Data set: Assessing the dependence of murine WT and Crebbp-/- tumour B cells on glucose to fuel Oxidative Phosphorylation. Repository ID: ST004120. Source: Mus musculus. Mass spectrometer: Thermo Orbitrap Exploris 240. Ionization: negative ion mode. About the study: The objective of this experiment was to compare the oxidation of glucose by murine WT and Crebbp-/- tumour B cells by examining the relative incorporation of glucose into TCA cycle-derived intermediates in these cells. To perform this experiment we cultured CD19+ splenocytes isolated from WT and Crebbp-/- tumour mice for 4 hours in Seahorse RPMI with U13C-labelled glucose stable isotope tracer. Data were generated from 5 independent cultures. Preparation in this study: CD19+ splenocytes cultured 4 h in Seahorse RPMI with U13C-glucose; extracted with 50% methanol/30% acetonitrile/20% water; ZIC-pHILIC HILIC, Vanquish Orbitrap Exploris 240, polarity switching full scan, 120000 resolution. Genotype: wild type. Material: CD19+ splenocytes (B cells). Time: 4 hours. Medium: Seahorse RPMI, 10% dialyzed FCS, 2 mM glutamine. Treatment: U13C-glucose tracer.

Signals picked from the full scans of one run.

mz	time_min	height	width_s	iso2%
292.923	9.18	2.0e7	15	3
488.877	9.18	3.1e6	14	-
586.854	9.18	2.1e6	12	-
202.079	9.18	2.0e6	10	-
81.046	9.18	9.9e5	79	-
96.970	9.19	9.3e7	5	1
78.959	9.19	1.6e7	5	-
390.900	9.19	6.3e6	16	4
414.846	9.19	2.0e6	22	-
158.925	9.19	1.3e6	9	-
80.965	9.19	1.1e6	13	-
782.808	9.19	7.2e5	11	-
684.831	9.21	1.3e6	11	-
96.970	9.23	7.2e7	4	-
94.981	9.23	1.4e6	6	-
96.970	9.24	6.2e7	3	-
78.959	9.24	1.3e7	6	-
512.823	9.26	5.3e6	22	4
133.014	9.27	1.7e6	3	-
96.970	9.29	4.7e7	10	-
610.800	9.29	2.5e6	23	6
196.895	9.32	5.8e6	4	-
133.014	9.32	4.3e6	4	2
176.936	9.36	1.1e7	5	-
80.965	9.40	9.7e5	14	-
510.859	9.40	8.6e5	29	-
197.895	9.41	7.7e5	8	-
78.959	9.46	3.6e6	7	-
412.882	9.46	1.7e6	35	-
196.895	9.49	2.1e6	4	-
163.062	9.49	1.3e6	78	-
96.970	9.50	1.8e7	6	-
314.905	9.50	1.2e6	51	-
78.959	9.54	2.6e6	6	-
334.880	9.54	1.5e6	53	-
571.068	9.58	7.5e5	8	15
94.981	9.60	1.7e6	48	-
196.895	9.75	4.9e6	6	-
80.965	9.77	9.6e5	52	-
254.913	9.81	2.0e6	35	-
170.997	9.84	7.6e5	191	-
505.988	9.88	1.0e6	27	-
308.057	9.88	7.8e5	164	-
196.895	9.92	1.8e6	8	-
96.960	9.95	1.8e6	6	-
96.960	10.05	4.2e6	6	-
176.936	10.06	1.2e6	14	-
194.928	10.08	8.6e5	10	-
96.960	10.09	4.1e6	4	-
174.937	10.09	8.4e5	19	-
96.970	10.13	4.7e6	4	-
196.895	10.22	2.6e6	6	-
274.872	10.22	8.7e5	6	-
194.906	10.24	2.9e6	4	-
96.960	10.30	4.2e6	4	-
96.970	10.30	3.9e6	5	-
96.960	10.33	6.9e6	4	-
194.928	10.36	2.8e6	6	-
174.937	10.36	1.4e6	10	-
194.937	10.36	1.1e6	13	-
96.960	10.38	7.1e6	7	-
194.906	10.41	3.8e6	4	-
116.929	10.41	1.1e6	4	-
272.883	10.41	8.2e5	4	-
173.009	10.42	1.2e6	7	3
196.895	10.47	2.5e6	7	-
274.872	10.47	1.0e6	7	-
96.970	10.49	3.4e6	10	-
94.981	10.49	1.7e6	11	-
116.929	10.52	2.2e6	4	-
272.883	10.52	1.1e6	6	-
163.062	10.58	1.1e6	11	-
96.970	10.60	3.1e6	4	-
174.947	10.63	9.0e5	28	-
96.970	10.65	3.1e6	3	-
116.929	10.66	1.6e6	4	-
163.062	10.66	1.1e6	9	-
94.981	10.69	1.8e6	5	-
194.906	10.74	5.1e6	4	-
272.883	10.74	9.7e5	4	-
94.981	10.79	1.7e6	8	-
194.906	10.85	3.8e6	6	-
272.883	10.85	7.4e5	6	-
96.970	10.87	2.6e6	17	-
94.981	10.92	1.8e6	8	-
80.965	10.93	8.4e5	12	-
94.981	11.01	1.9e6	16	-
191.020	11.01	1.9e6	32	-
163.062	11.01	1.1e6	6	-
272.883	11.05	1.3e6	4	-
80.965	11.08	8.3e5	22	-
194.906	11.13	7.4e6	4	-
272.883	11.13	1.3e6	4	-
195.906	11.13	1.2e6	4	-
163.062	11.13	1.1e6	12	-
194.906	11.19	5.0e6	4	-
195.906	11.19	8.4e5	4	-
272.883	11.19	7.9e5	4	-
194.906	11.26	1.5e6	4	-
163.062	11.30	1.1e6	11	-
94.981	11.40	2.1e6	19	-
272.883	11.42	1.1e6	4	-
94.981	11.43	2.0e6	5	-
80.965	11.43	7.6e5	5	-
96.970	11.45	1.9e6	4	-
191.020	11.45	1.6e6	40	-
96.970	11.48	1.8e6	6	-
166.054	11.50	2.0e6	151	-
94.981	11.51	2.0e6	6	-
80.965	11.55	7.9e5	18	-
272.883	11.56	7.9e5	4	-
163.062	11.58	1.1e6	14	-
96.970	11.59	1.7e6	12	-
194.906	11.72	2.5e6	5	-
96.970	11.74	1.6e6	20	-
94.981	11.79	2.0e6	5	-
163.062	11.80	1.0e6	6	-
94.981	11.82	2.2e6	24	-
80.965	11.82	7.7e5	5	-
194.906	11.85	2.0e6	5	-
116.929	11.87	1.3e6	15	-
163.062	11.93	1.0e6	12	-
194.906	11.95	5.0e6	4	-
195.906	11.95	7.9e5	4	-
94.981	11.98	2.2e6	9	-
166.054	12.00	2.0e6	108	-
172.958	12.01	8.2e5	22	-
94.981	12.08	2.2e6	11	-
163.062	12.16	1.0e6	10	-
80.965	12.17	7.7e5	12	-
172.958	12.21	9.0e5	12	-
194.906	12.24	6.1e6	3	-
272.883	12.24	7.6e5	7	-
194.906	12.29	4.1e6	4	-
163.062	12.29	1.0e6	7	-
96.970	12.32	1.3e6	14	-
94.981	12.35	2.3e6	17	-
80.965	12.35	7.6e5	9	-
163.062	12.42	1.0e6	6	-
194.906	12.44	6.5e6	4	-
116.929	12.44	2.8e6	3	-
195.906	12.44	1.1e6	4	-
272.883	12.44	8.5e5	4	-
96.970	12.45	1.1e6	8	-
163.062	12.50	1.0e6	6	-
173.104	12.52	1.0e6	5	-
172.958	12.52	1.0e6	9	-
80.965	12.52	7.9e5	8	-
94.981	12.53	2.3e6	19	-
173.104	12.58	1.2e6	8	-
96.970	12.58	1.1e6	14	-
194.906	12.63	5.1e6	4	-
116.929	12.63	2.0e6	4	-
163.062	12.63	9.9e5	12	-
80.965	12.63	8.2e5	15	-
195.906	12.63	8.1e5	4	-
163.062	12.76	1.0e6	15	-
94.981	12.82	2.2e6	7	-
96.970	12.82	1.0e6	16	-
172.958	12.86	9.8e5	16	-
194.906	12.90	4.7e6	4	-
195.906	12.90	7.5e5	4	-
172.958	13.02	9.8e5	4	-
80.965	13.03	7.8e5	4	-
94.981	13.07	2.2e6	20	-
96.970	13.08	9.2e5	12	-
194.906	13.10	5.3e6	4	-
195.906	13.10	8.4e5	4	-
80.965	13.10	7.6e5	12	-
163.062	13.15	9.6e5	16	-
194.906	13.20	4.1e6	7	-
116.929	13.24	3.7e6	4	-
94.981	13.28	2.2e6	14	-
96.970	13.36	8.7e5	13	-
194.906	13.37	4.2e6	4	-
80.965	13.40	7.7e5	12	-
163.062	13.44	9.5e5	5	-
194.906	13.44	7.3e5	4	-
94.981	13.48	1.4e6	5	-
195.906	13.48	8.2e5	4	-
96.970	13.50	8.2e5	18	-
166.054	13.55	2.0e6	18	-
94.981	13.57	2.1e6	11	-
163.062	13.57	9.7e5	9	-
172.958	13.63	8.7e5	11	-
163.062	13.68	9.5e5	9	-
194.906	13.70	4.2e6	3	-
80.965	13.74	7.2e5	5	-
163.062	13.79	9.7e5	10	-
96.970	13.81	7.4e5	20	-
80.965	13.81	7.4e5	4	-
80.965	13.86	7.5e5	12	-
166.054	13.92	1.9e6	21	-
94.981	13.96	2.1e6	30	-
163.062	13.97	9.5e5	4	-
163.062	14.02	9.4e5	7	-
194.906	14.12	1.1e6	18	-
163.062	14.20	9.4e5	10	-
94.981	14.30	2.1e6	12	-
80.965	14.31	7.2e5	12	-
163.062	14.36	9.3e5	7	-
163.062	14.43	9.3e5	4	-
94.981	14.46	2.0e6	10	-
163.062	14.56	9.3e5	8	-
163.062	14.62	9.0e5	8	-
94.981	14.71	1.9e6	17	-
163.062	14.79	9.0e5	8	-
94.981	14.85	1.8e6	4	-
228.932	14.93	2.8e6	7	-
100.986	14.93	2.4e6	5	-
122.968	14.95	1.8e6	5	-
188.939	14.96	1.6e6	6	-
140.978	14.96	1.0e6	4	-
184.968	14.96	1.0e6	4	-
80.965	15.01	9.1e5	14	-
144.975	15.04	2.1e6	6	-
122.968	15.06	1.4e7	3	-
100.986	15.09	1.9e7	6	-
80.012	15.09	2.7e6	7	-
184.968	15.10	1.1e7	6	-
844.720	15.12	9.0e5	18	-
296.908	15.12	7.4e5	14	-
368.884	15.13	1.1e6	11	-
480.853	15.15	1.1e6	11	-
100.986	15.16	2.1e7	7	1
184.968	15.16	1.4e7	6	-
166.957	15.16	1.2e7	16	2
144.975	15.16	4.8e6	10	-
632.792	15.16	2.3e6	12	-
348.387	15.16	2.2e6	9	-
96.988	15.16	2.0e6	16	-
654.788	15.16	1.4e6	12	-
791.737	15.16	1.0e6	17	-
526.829	15.16	9.4e5	11	-
683.439	15.16	8.2e5	21	-
246.942	15.16	7.9e5	13	-
228.932	15.18	9.6e7	13	1
400.868	15.18	6.6e7	11	2
162.960	15.18	6.5e7	14	1
334.896	15.18	6.0e7	13	2
122.968	15.18	3.3e7	8	1
188.939	15.18	2.9e7	9	1
347.886	15.18	2.4e7	10	-
440.860	15.18	2.2e7	11	3
367.882	15.18	2.1e7	10	-
312.914	15.18	1.6e7	13	2
612.796	15.18	1.5e7	11	4
506.832	15.18	1.4e7	11	4
140.978	15.18	1.3e7	17	1
546.825	15.18	7.6e6	11	3
202.079	15.18	5.2e6	14	-
80.012	15.18	2.9e6	15	-
368.384	15.18	2.0e6	9	-
453.850	15.18	1.9e6	10	-
272.922	15.18	1.7e6	14	-
401.369	15.18	1.7e6	12	-
145.984	15.18	1.1e6	13	-
802.741	15.18	8.8e5	16	-
204.971	15.18	7.9e5	13	-
295.405	15.18	7.8e5	10	-
176.976	15.18	7.5e5	8	-
270.942	15.18	7.3e5	12	-
666.280	15.18	7.2e5	9	-
294.904	15.19	4.5e7	13	-
268.924	15.19	2.3e7	13	2
206.950	15.19	1.1e7	14	-
824.725	15.19	8.7e6	11	5
718.761	15.19	4.8e6	12	3
559.814	15.19	3.5e6	11	-
665.779	15.19	3.4e6	13	-
314.900	15.19	3.2e6	10	-
202.953	15.19	2.9e6	13	-
484.850	15.19	2.7e6	12	-
579.811	15.19	2.1e6	12	-
771.743	15.19	1.5e6	18	-
601.806	15.19	9.8e5	10	-
590.815	15.19	9.3e5	11	-
613.298	15.19	8.0e5	8	-
643.797	15.19	7.7e5	8	-
738.756	15.21	2.3e6	11	-
685.774	15.21	2.3e6	15	-
378.886	15.21	1.1e6	13	-
652.789	15.21	1.0e6	12	-
334.891	15.21	1.0e6	12	-
696.779	15.21	7.2e5	10	-
100.986	15.22	1.9e7	16	-
122.968	15.24	2.9e7	12	-
144.975	15.25	3.5e6	8	-
100.986	15.35	8.9e6	4	-
408.855	15.41	7.9e5	6	-
116.960	15.42	1.1e6	4	-
178.934	15.42	7.4e5	6	-
416.842	15.44	1.4e6	7	-
350.870	15.44	1.0e6	8	6
244.906	15.46	1.6e6	9	6
310.878	15.46	1.2e6	8	8
72.970	15.46	7.3e5	5	-
220.887	15.47	1.4e6	4	-
432.816	15.47	9.0e5	7	9
178.934	15.47	9.0e5	9	-
95.986	15.49	1.8e6	4	-
204.913	15.49	1.7e6	12	8
122.968	15.49	1.7e6	5	-
366.844	15.49	7.4e5	8	-
326.852	15.50	9.2e5	9	14
448.790	15.50	7.5e5	7	14
138.942	15.52	1.3e6	14	-
260.880	15.52	1.3e6	19	16
182.931	15.52	8.0e5	14	-
122.968	15.53	7.2e5	6	-
116.960	15.55	4.4e6	8	-
236.861	15.55	1.3e6	5	24
220.887	15.56	2.4e6	8	-
160.949	15.56	2.2e6	14	8
139.976	15.56	1.3e6	10	-
342.825	15.56	8.4e5	17	22
116.960	15.58	4.3e6	5	8
95.986	15.58	2.7e6	9	8
72.970	15.58	1.6e6	11	-
276.854	15.58	9.8e5	13	24
94.981	15.76	1.7e6	4	-
94.981	15.84	1.8e6	5	-
166.054	15.95	1.5e6	39	-
116.929	15.98	9.1e5	4	-
163.062	16.00	8.8e5	9	-
166.054	16.03	1.5e6	5	-
94.981	16.12	1.8e6	22	-
166.054	16.13	1.6e6	7	-
194.906	16.15	1.5e6	4	-
116.929	16.15	9.0e5	4	-
94.981	16.18	1.8e6	6	-
163.062	16.20	8.8e5	10	-
163.062	16.31	8.3e5	4	-
166.054	16.35	1.7e6	12	-
194.906	16.43	1.1e6	4	-
116.929	16.43	7.2e5	5	-
163.062	16.45	8.5e5	8	-
94.981	16.46	1.7e6	15	-
166.054	16.56	1.7e6	20	-
163.062	16.56	8.6e5	7	-
94.981	16.59	1.8e6	3	-
80.965	16.63	7.2e5	8	-
94.981	16.64	1.8e6	5	-
163.062	16.68	8.6e5	8	-
94.981	16.72	1.8e6	10	-
194.906	16.76	1.1e6	4	-
80.965	16.76	7.3e5	13	-
166.054	16.79	1.8e6	7	-
163.062	16.79	8.5e5	13	-
94.981	16.86	1.7e6	8	-
94.981	16.94	1.8e6	4	-
163.062	16.99	8.4e5	8	-
163.062	17.16	8.4e5	12	-
163.062	17.36	8.4e5	20	-
80.965	17.59	7.3e5	30	-
166.054	17.64	1.9e6	61	-
116.929	17.64	1.1e6	4	-
94.981	17.65	1.6e6	4	-
163.062	17.67	8.3e5	6	-
163.062	17.74	8.2e5	6	-
80.965	17.74	7.2e5	6	-
94.981	17.84	1.6e6	30	-
163.062	17.85	8.3e5	17	-
94.981	18.07	1.6e6	5	-
94.981	18.22	1.6e6	9	-
80.965	18.25	7.4e5	34	-
163.062	18.27	8.3e5	17	-
94.981	18.32	1.6e6	16	-
166.054	18.33	2.0e6	32	-
163.062	18.40	8.0e5	10	-
94.981	18.55	1.5e6	9	-
163.062	18.56	7.8e5	9	-
166.054	18.65	2.0e6	19	-
80.965	18.65	7.3e5	19	-
94.981	18.68	1.4e6	4	-
163.062	18.71	8.0e5	4	-
94.981	18.73	1.5e6	8	-
166.054	18.76	2.0e6	18	-
163.062	18.89	7.9e5	14	-
94.981	19.03	1.6e6	10	-
163.062	19.08	9.0e5	8	-
94.981	19.11	2.2e6	7	-
94.981	19.14	2.2e6	4	-
194.906	19.16	1.4e6	4	-
94.981	19.19	2.2e6	5	-
172.958	19.19	1.1e6	11	-
94.981	19.22	2.2e6	9	-
80.965	19.22	8.9e5	80	-
166.054	19.27	3.4e6	23	-
135.093	19.30	1.9e6	26	-
81.046	19.32	1.1e6	10	-
172.958	19.35	1.2e6	15	-
94.981	19.36	2.1e6	6	-
81.046	19.38	1.6e6	4	-
94.981	19.42	2.0e6	11	-
163.062	19.42	1.2e6	21	-
166.054	19.52	3.2e6	6	-
94.981	19.54	1.8e6	3	-
94.981	19.59	1.8e6	3	-
94.981	19.62	1.8e6	7	-
